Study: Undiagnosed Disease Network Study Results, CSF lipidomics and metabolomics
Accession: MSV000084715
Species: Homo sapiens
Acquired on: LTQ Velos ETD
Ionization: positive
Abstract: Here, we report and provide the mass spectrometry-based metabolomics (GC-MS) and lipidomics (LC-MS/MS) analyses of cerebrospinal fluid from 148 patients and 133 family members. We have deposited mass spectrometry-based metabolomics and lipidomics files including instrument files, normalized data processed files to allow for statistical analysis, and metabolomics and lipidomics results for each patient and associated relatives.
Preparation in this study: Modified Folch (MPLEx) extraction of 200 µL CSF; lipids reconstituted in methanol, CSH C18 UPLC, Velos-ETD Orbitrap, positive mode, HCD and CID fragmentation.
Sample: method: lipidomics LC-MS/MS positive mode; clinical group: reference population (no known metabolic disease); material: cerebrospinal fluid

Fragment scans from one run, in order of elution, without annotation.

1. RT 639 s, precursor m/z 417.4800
117.0221 [9]; 118.1518 [3]; 181.1478 [2]; 199.1374 [2]; 207.2310 [2]; 255.2067 [2]; 269.1536 [3]; 271.2335 [1]; 277.8646 [2]; 283.1292 [4]; 284.3207 [2]; 287.2325 [2]; 297.3571 [2]; 298.3741 [2]; 300.6866 [2]; 313.2128 [2]; 329.2661 [6]; 339.2164 [1]; 343.3163 [4]; 345.4129 [2]; 359.4363 [38]; 360.2321 [2]; 361.1700 [7]; 375.4352 [29]; 376.4273 [100]; 377.3261 [4]; 381.1132 [3]; 382.1824 [2]; 387.2143 [2]; 388.6643 [2]; 390.3985 [2]; 394.4142 [2]; 397.4497 [2]; 398.6985 [12]; 399.4900 [36]; 400.3634 [10]

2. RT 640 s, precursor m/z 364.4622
97.0969 [9]; 123.0891 [10]; 155.0684 [17]; 251.0885 [13]; 277.2790 [13]; 301.1880 [14]; 303.2715 [13]; 304.3725 [11]; 305.2151 [15]; 307.2501 [17]; 323.3156 [13]; 329.1303 [22]; 346.2567 [60]; 347.2922 [100]

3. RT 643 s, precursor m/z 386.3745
88.1033 [5]; 91.1165 [4]; 108.0687 [6]; 120.1620 [6]; 131.1267 [8]; 141.0947 [6]; 143.1364 [5]; 170.1253 [6]; 171.1926 [5]; 174.1463 [7]; 179.1017 [5]; 181.1330 [8]; 185.2183 [5]; 195.1164 [8]; 200.1215 [5]; 239.2034 [5]; 253.2630 [9]; 255.1819 [20]; 256.1899 [13]; 267.2696 [4]; 281.0979 [4]; 300.9904 [5]; 307.2808 [6]; 311.1712 [4]; 326.2472 [19]; 327.1471 [28]; 328.2210 [8]; 330.1806 [7]; 331.2731 [19]; 340.2749 [9]; 341.3177 [8]; 345.2371 [4]; 351.3147 [24]; 354.4041 [6]; 368.3638 [52]; 369.3305 [100]

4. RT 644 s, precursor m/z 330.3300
145.1048 [29]; 186.0586 [43]; 312.2949 [8]; 312.3210 [11]; 313.3015 [53]; 330.3284 [100]

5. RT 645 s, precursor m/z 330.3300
311.3417 [7]; 312.2784 [83]; 313.2956 [100]

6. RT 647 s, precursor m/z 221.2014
94.0808 [1]; 107.0607 [1]; 109.0483 [9]; 111.1297 [4]; 133.0192 [5]; 135.1300 [3]; 145.1355 [2]; 151.1101 [3]; 162.1278 [2]; 163.1441 [16]; 165.1900 [6]; 175.0475 [17]; 193.1647 [11]; 203.0942 [100]; 204.2582 [14]; 206.1826 [2]

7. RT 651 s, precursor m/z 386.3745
123.1143 [5]; 157.0719 [5]; 169.2065 [6]; 181.1685 [7]; 182.9853 [7]; 191.1189 [4]; 197.2101 [6]; 209.1156 [4]; 211.1666 [6]; 255.2037 [13]; 256.2108 [11]; 257.3138 [5]; 301.1201 [8]; 309.2107 [4]; 312.3440 [4]; 322.7823 [5]; 324.2916 [4]; 326.1039 [30]; 327.2398 [89]; 328.3102 [17]; 329.1202 [5]; 331.1438 [25]; 333.3354 [5]; 341.3304 [10]; 342.2228 [7]; 343.0775 [4]; 344.3347 [4]; 345.3300 [19]; 350.4080 [4]; 351.2014 [8]; 354.2613 [4]; 355.2142 [7]; 358.2915 [5]; 368.2685 [54]; 369.2182 [100]; 370.1953 [8]

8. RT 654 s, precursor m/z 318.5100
95.1983 [96]; 111.1985 [100]

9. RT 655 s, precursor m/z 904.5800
219.1639 [2]; 309.2375 [4]; 341.2007 [3]; 353.2808 [3]; 385.4364 [2]; 397.2742 [2]; 561.5354 [2]; 604.9811 [2]; 620.3725 [2]; 671.9676 [2]; 702.7900 [2]; 711.6380 [2]; 754.4890 [2]; 755.5629 [2]; 774.6011 [2]; 788.5344 [2]; 799.8088 [4]; 800.6453 [9]; 819.5705 [5]; 820.3185 [2]; 822.8312 [2]; 830.5626 [2]; 843.6985 [4]; 844.6793 [3]; 845.9017 [2]; 846.6998 [2]; 856.4877 [14]; 862.3467 [1]; 868.3486 [2]; 869.1368 [2]; 869.7734 [1]; 884.5549 [2]; 886.3561 [6]; 887.7216 [100]; 888.5979 [2]; 893.0087 [2]

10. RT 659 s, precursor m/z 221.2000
105.1221 [3]; 109.1175 [12]; 112.9926 [3]; 119.1525 [4]; 123.1369 [7]; 139.1320 [2]; 147.1917 [5]; 149.1262 [3]; 151.1538 [4]; 161.1730 [10]; 162.1701 [3]; 175.2074 [30]; 177.0475 [4]; 179.1846 [13]; 193.2497 [15]; 203.1982 [100]; 204.2547 [10]

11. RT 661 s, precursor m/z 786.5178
304.8761 [15]; 311.3246 [40]; 350.2689 [23]; 467.2983 [15]; 468.2469 [31]; 480.6956 [14]; 498.3292 [16]; 528.2466 [18]; 530.5104 [19]; 568.2521 [70]; 585.6697 [18]; 597.3206 [19]; 602.4072 [22]; 629.4272 [16]; 641.2845 [15]; 642.2499 [14]; 649.5707 [34]; 656.4561 [17]; 684.9700 [18]; 688.0422 [15]; 698.1750 [23]; 701.1895 [85]; 704.7047 [40]; 705.6909 [17]; 726.3552 [64]; 727.2041 [53]; 728.4240 [79]; 730.4888 [18]; 741.3890 [71]; 743.1070 [21]; 751.5057 [32]; 754.7911 [18]; 756.6301 [25]; 758.3673 [18]; 768.5927 [65]; 769.6246 [100]

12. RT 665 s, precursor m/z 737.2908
381.1396 [2]; 437.1403 [100]; 437.7890 [3]; 625.2762 [1]; 677.1285 [1]; 681.2598 [49]; 719.4677 [1]

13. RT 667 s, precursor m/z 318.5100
78.9904 [62]; 137.1653 [36]; 157.1742 [50]; 165.2150 [34]; 198.2152 [28]; 255.3063 [100]; 267.1982 [52]; 270.8027 [56]; 275.2020 [29]; 300.9989 [67]

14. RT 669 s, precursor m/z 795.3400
104.9103 [5]; 110.9543 [6]; 437.1408 [100]; 681.2291 [10]; 737.2922 [57]

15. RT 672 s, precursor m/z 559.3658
195.1255 [8]; 239.1693 [8]; 240.8447 [12]; 255.0656 [11]; 259.2357 [8]; 271.0031 [6]; 283.0748 [25]; 313.1058 [19]; 331.0941 [10]; 371.2396 [18]; 409.2560 [7]; 411.2513 [7]; 427.1048 [13]; 429.3022 [23]; 439.3334 [8]; 447.2175 [9]; 461.5664 [6]; 470.5750 [7]; 471.2642 [15]; 473.2913 [7]; 474.1904 [9]; 483.1858 [9]; 484.2652 [7]; 485.2724 [17]; 499.2145 [36]; 500.4056 [14]; 501.2588 [24]; 503.3653 [29]; 523.2678 [18]; 524.3550 [7]; 527.4049 [9]; 529.6307 [7]; 540.5132 [26]; 541.3346 [100]; 542.3807 [64]; 550.4373 [12]

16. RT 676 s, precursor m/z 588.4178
269.1366 [10]; 269.9383 [13]; 298.2576 [15]; 305.0781 [13]; 313.2968 [9]; 339.1995 [9]; 415.3555 [8]; 433.3487 [8]; 441.1232 [10]; 457.4849 [9]; 499.2042 [8]; 501.3939 [78]; 503.0048 [57]; 504.0401 [14]; 506.4716 [8]; 511.3765 [17]; 513.3416 [9]; 514.3126 [11]; 525.1888 [10]; 526.4355 [11]; 527.4095 [27]; 528.3601 [27]; 529.5022 [37]; 530.3560 [47]; 534.2129 [9]; 535.3888 [9]; 543.2505 [8]; 545.0887 [12]; 552.4457 [20]; 553.3470 [39]; 558.6022 [13]; 559.7053 [15]; 569.4001 [25]; 570.3480 [100]; 571.4796 [87]; 579.8445 [18]

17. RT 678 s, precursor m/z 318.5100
57.0097 [12]; 96.0717 [20]; 97.1045 [39]; 125.1628 [16]; 150.1443 [22]; 157.0187 [48]; 173.1888 [17]; 189.1450 [38]; 208.2505 [13]; 230.2241 [15]; 250.2259 [13]; 274.1849 [16]; 283.3205 [14]; 285.8638 [19]; 300.2946 [62]; 301.2120 [100]; 315.7218 [19]

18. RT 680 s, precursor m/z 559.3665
157.0381 [1]; 211.2489 [1]; 223.1642 [1]; 237.1818 [1]; 251.1371 [2]; 261.1689 [1]; 267.0717 [1]; 270.2556 [2]; 289.2274 [2]; 293.2324 [2]; 305.3246 [5]; 309.1019 [3]; 313.2826 [2]; 333.3154 [2]; 339.2022 [4]; 357.9427 [2]; 373.3060 [1]; 399.1329 [1]; 403.7143 [1]; 409.4250 [1]; 421.4681 [2]; 427.4948 [3]; 457.4207 [2]; 461.4554 [1]; 481.3273 [1]; 482.4439 [2]; 498.5049 [4]; 499.1643 [4]; 500.9868 [4]; 503.2371 [100]; 524.4445 [2]; 527.5309 [1]; 531.4323 [2]; 541.4684 [19]; 542.5068 [7]; 549.9550 [2]

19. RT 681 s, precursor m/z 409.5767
108.1068 [7]; 109.0733 [100]; 110.1417 [3]; 375.7030 [1]; 376.6688 [44]; 390.7770 [3]

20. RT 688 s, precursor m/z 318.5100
78.0812 [7]; 89.0815 [5]; 97.0981 [5]; 111.1504 [100]; 112.1212 [15]; 128.1719 [6]; 129.1290 [6]; 141.1238 [10]; 142.1870 [8]; 155.1730 [11]; 157.1125 [26]; 169.0861 [8]; 181.1843 [5]; 187.0867 [10]; 204.2005 [7]; 243.1631 [5]; 255.2101 [10]; 259.2385 [5]; 276.1516 [9]; 300.3625 [23]; 301.1906 [84]

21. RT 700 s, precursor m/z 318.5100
99.0814 [21]; 141.1093 [10]; 157.1284 [57]; 165.1273 [7]; 169.2020 [19]; 179.2020 [13]; 205.1671 [7]; 222.1002 [9]; 237.1372 [7]; 243.2281 [10]; 258.2261 [8]; 260.3055 [13]; 261.2540 [7]; 263.1687 [8]; 267.2442 [9]; 273.3266 [16]; 277.2276 [6]; 285.0027 [8]; 285.9799 [14]; 300.2988 [49]; 301.2567 [100]

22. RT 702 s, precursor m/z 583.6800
219.2285 [31]; 234.9996 [7]; 269.2273 [7]; 281.1246 [10]; 311.3134 [7]; 323.2119 [12]; 325.2374 [9]; 337.1689 [7]; 393.1644 [8]; 409.4441 [12]; 411.2661 [11]; 425.3010 [10]; 437.2153 [8]; 451.4534 [12]; 453.3526 [20]; 455.3174 [22]; 457.4475 [18]; 467.1748 [7]; 481.2595 [8]; 485.0667 [10]; 495.2884 [17]; 499.2704 [9]; 523.2253 [55]; 524.4505 [22]; 525.4699 [100]; 526.2834 [10]; 527.1501 [10]; 537.7835 [8]; 538.8831 [10]; 540.2278 [8]; 547.2464 [54]; 551.3190 [7]; 553.3471 [15]; 565.2482 [56]; 566.3453 [38]; 574.8726 [8]

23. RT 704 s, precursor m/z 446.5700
104.1215 [10]; 105.1411 [4]; 115.1138 [2]; 128.0860 [11]; 146.1399 [2]; 147.1049 [100]; 361.0982 [2]; 411.4184 [2]; 428.5107 [3]; 429.2976 [4]

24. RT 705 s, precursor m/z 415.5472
115.0508 [100]; 116.0378 [2]; 415.5503 [52]

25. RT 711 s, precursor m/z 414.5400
114.0960 [4]; 115.0371 [100]; 115.8461 [1]; 301.2843 [1]; 302.1612 [1]

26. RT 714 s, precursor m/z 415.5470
115.0528 [100]; 116.0399 [8]

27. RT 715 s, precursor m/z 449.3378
123.0963 [3]; 191.2447 [2]; 209.0240 [2]; 265.2417 [4]; 279.2796 [2]; 290.2789 [3]; 291.2189 [7]; 301.3615 [2]; 309.2411 [3]; 328.9810 [2]; 335.2566 [2]; 337.1956 [3]; 361.3301 [6]; 365.1422 [4]; 375.2640 [2]; 386.4583 [2]; 387.3783 [2]; 388.0266 [2]; 389.2512 [10]; 391.2791 [7]; 392.4660 [2]; 393.2171 [6]; 403.3656 [10]; 404.4515 [3]; 405.2224 [3]; 407.4590 [2]; 408.3428 [2]; 413.2221 [6]; 414.2161 [3]; 417.4606 [5]; 421.3092 [3]; 430.3357 [4]; 431.3309 [43]; 432.2719 [8]; 433.2727 [5]; 449.3348 [100]

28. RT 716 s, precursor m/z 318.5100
95.1307 [40]; 96.1323 [5]; 97.1317 [32]; 99.1357 [25]; 107.1385 [4]; 111.1384 [51]; 123.1572 [5]; 125.1131 [4]; 137.0263 [6]; 157.1602 [64]; 166.1285 [4]; 168.9802 [12]; 191.2117 [10]; 203.2294 [16]; 215.2178 [5]; 217.1125 [5]; 243.1815 [9]; 255.0636 [8]; 257.2240 [5]; 258.1566 [5]; 259.0363 [7]; 261.1498 [5]; 263.0289 [8]; 271.3160 [13]; 272.1422 [5]; 274.0240 [10]; 275.1959 [7]; 280.7543 [4]; 282.1837 [5]; 283.2818 [10]; 290.2516 [6]; 300.3762 [23]; 301.2499 [100]

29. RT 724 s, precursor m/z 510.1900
237.0991 [12]; 238.0807 [6]; 239.0778 [12]; 313.1308 [2]; 459.4063 [2]; 460.3557 [5]; 461.1734 [100]

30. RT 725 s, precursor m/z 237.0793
105.1378 [2]; 113.0530 [1]; 123.0139 [7]; 125.0875 [3]; 129.0979 [1]; 131.0984 [2]; 135.1220 [1]; 137.1128 [7]; 139.1328 [2]; 141.0817 [1]; 153.0261 [3]; 159.1697 [5]; 179.1461 [17]; 181.0492 [5]; 191.2134 [13]; 193.2321 [3]; 195.1467 [8]; 205.2392 [2]; 209.1853 [7]; 219.0973 [100]; 220.2037 [5]; 223.0205 [1]

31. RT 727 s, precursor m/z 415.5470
115.0330 [100]; 116.0311 [1]; 327.1671 [1]; 355.1346 [1]; 397.2281 [3]; 398.3311 [1]

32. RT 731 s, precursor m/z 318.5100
99.1281 [15]; 101.1173 [2]; 108.0030 [6]; 109.1359 [10]; 110.1325 [3]; 125.0913 [5]; 137.0471 [7]; 143.0888 [4]; 147.0742 [3]; 157.1375 [49]; 159.1324 [7]; 169.1916 [15]; 183.1393 [3]; 185.2074 [3]; 187.0528 [3]; 188.9825 [3]; 197.2015 [3]; 203.1225 [8]; 213.2163 [3]; 222.7829 [4]; 234.2918 [4]; 241.0873 [6]; 242.1715 [3]; 243.1663 [11]; 259.0692 [7]; 260.0581 [3]; 261.1884 [4]; 263.0994 [5]; 275.1924 [4]; 283.2043 [8]; 286.3310 [3]; 300.2411 [20]; 301.2279 [100]

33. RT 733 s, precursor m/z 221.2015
84.9398 [3]; 97.0562 [3]; 111.1470 [4]; 113.1260 [5]; 119.1178 [3]; 123.0717 [3]; 125.0766 [9]; 135.1485 [6]; 147.0884 [3]; 149.1528 [5]; 151.1574 [3]; 157.1550 [5]; 161.1913 [17]; 163.1313 [16]; 175.1848 [25]; 177.1507 [6]; 179.0019 [8]; 185.1222 [4]; 189.1284 [2]; 193.1364 [13]; 203.1381 [100]; 204.1197 [27]

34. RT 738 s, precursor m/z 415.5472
115.0242 [100]; 115.9983 [2]; 119.0747 [1]; 255.2258 [2]; 267.1207 [1]; 283.2279 [1]; 295.0958 [1]; 327.2086 [3]; 341.2283 [1]; 355.1350 [3]; 357.2438 [3]; 359.1385 [1]; 371.2419 [1]; 383.2699 [1]; 397.2203 [8]; 398.3661 [3]

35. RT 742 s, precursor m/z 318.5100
99.0435 [20]; 107.1170 [2]; 109.0485 [3]; 113.1061 [4]; 115.1048 [6]; 121.1608 [3]; 125.0550 [7]; 137.1709 [5]; 147.1226 [2]; 157.0341 [31]; 169.1837 [13]; 175.2161 [3]; 183.0778 [6]; 187.0990 [3]; 191.1620 [6]; 199.1381 [3]; 203.0964 [4]; 204.0785 [2]; 207.2521 [3]; 209.1498 [3]; 221.1133 [2]; 231.2042 [3]; 243.0265 [7]; 255.1668 [5]; 258.9387 [4]; 261.1392 [7]; 262.9218 [4]; 273.1305 [4]; 274.1440 [3]; 275.1580 [2]; 276.0781 [2]; 283.2220 [9]; 290.2593 [2]; 300.2628 [18]; 301.1344 [100]

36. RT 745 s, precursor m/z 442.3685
141.1635 [4]; 219.2734 [4]; 253.2873 [5]; 263.1641 [4]; 267.0988 [7]; 271.2146 [5]; 297.2563 [4]; 310.2401 [5]; 311.2658 [11]; 312.3470 [6]; 313.2510 [17]; 325.3366 [6]; 326.1750 [6]; 339.1233 [4]; 342.1502 [4]; 354.1655 [12]; 355.1767 [8]; 357.2418 [31]; 358.1383 [9]; 361.0671 [4]; 368.4085 [17]; 369.3461 [31]; 379.1728 [7]; 381.3593 [14]; 382.3221 [32]; 383.2722 [15]; 384.3064 [16]; 385.2169 [16]; 397.3441 [5]; 398.1153 [5]; 399.3295 [19]; 401.3285 [6]; 410.3432 [9]; 424.3532 [100]; 425.2403 [67]; 433.7428 [10]

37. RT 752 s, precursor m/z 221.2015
109.1376 [7]; 113.1080 [4]; 125.1137 [2]; 133.1559 [9]; 135.1792 [3]; 136.1499 [4]; 137.1639 [3]; 147.1649 [3]; 149.1205 [4]; 150.0467 [5]; 153.1102 [3]; 157.1111 [2]; 161.2007 [13]; 163.0650 [18]; 164.1182 [6]; 165.1187 [4]; 175.1615 [30]; 177.1478 [6]; 179.1304 [16]; 193.1316 [14]; 194.0242 [2]; 203.1350 [100]; 204.1679 [13]; 206.0657 [2]

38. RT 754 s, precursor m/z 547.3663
205.2166 [5]; 210.1864 [5]; 225.1146 [8]; 229.1414 [5]; 237.1315 [5]; 327.2075 [5]; 329.1938 [5]; 345.1859 [6]; 357.1631 [11]; 379.3531 [5]; 387.3070 [7]; 389.1252 [5]; 397.0783 [5]; 403.4247 [5]; 413.1874 [10]; 415.2842 [14]; 417.2749 [8]; 432.8887 [5]; 459.2965 [15]; 462.2101 [8]; 471.4404 [7]; 473.2352 [11]; 474.8668 [5]; 486.5064 [8]; 487.2490 [20]; 488.2863 [6]; 489.2139 [32]; 501.3108 [7]; 503.4257 [6]; 511.1614 [9]; 512.2188 [6]; 515.3354 [9]; 517.3681 [8]; 528.7350 [22]; 529.4352 [85]; 530.3586 [100]

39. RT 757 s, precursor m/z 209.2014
113.1528 [5]; 125.0468 [3]; 133.0640 [3]; 137.1636 [4]; 139.1652 [24]; 147.1211 [2]; 149.1367 [37]; 151.1732 [15]; 152.1391 [25]; 153.1099 [9]; 167.0526 [32]; 169.2171 [1]; 173.1961 [2]; 177.1474 [6]; 183.0041 [1]; 186.1255 [1]; 191.1297 [100]; 192.2368 [8]

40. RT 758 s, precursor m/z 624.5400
133.0532 [5]; 177.1468 [6]; 221.1707 [6]; 229.1251 [3]; 239.1855 [2]; 265.2607 [2]; 273.2779 [9]; 283.1509 [4]; 309.2067 [2]; 327.1554 [47]; 379.3337 [1]; 423.2650 [3]; 432.1996 [1]; 467.3464 [100]; 468.3644 [1]; 503.4846 [1]; 536.1520 [1]; 539.1094 [3]; 540.0438 [2]; 550.4918 [1]; 563.5726 [1]; 564.3232 [3]; 565.2341 [2]; 566.4673 [4]; 567.2502 [1]; 579.9062 [2]; 581.0723 [3]; 588.5724 [2]; 589.4087 [1]; 594.6502 [1]; 597.0156 [1]; 606.3911 [7]; 607.4692 [28]; 615.6355 [6]
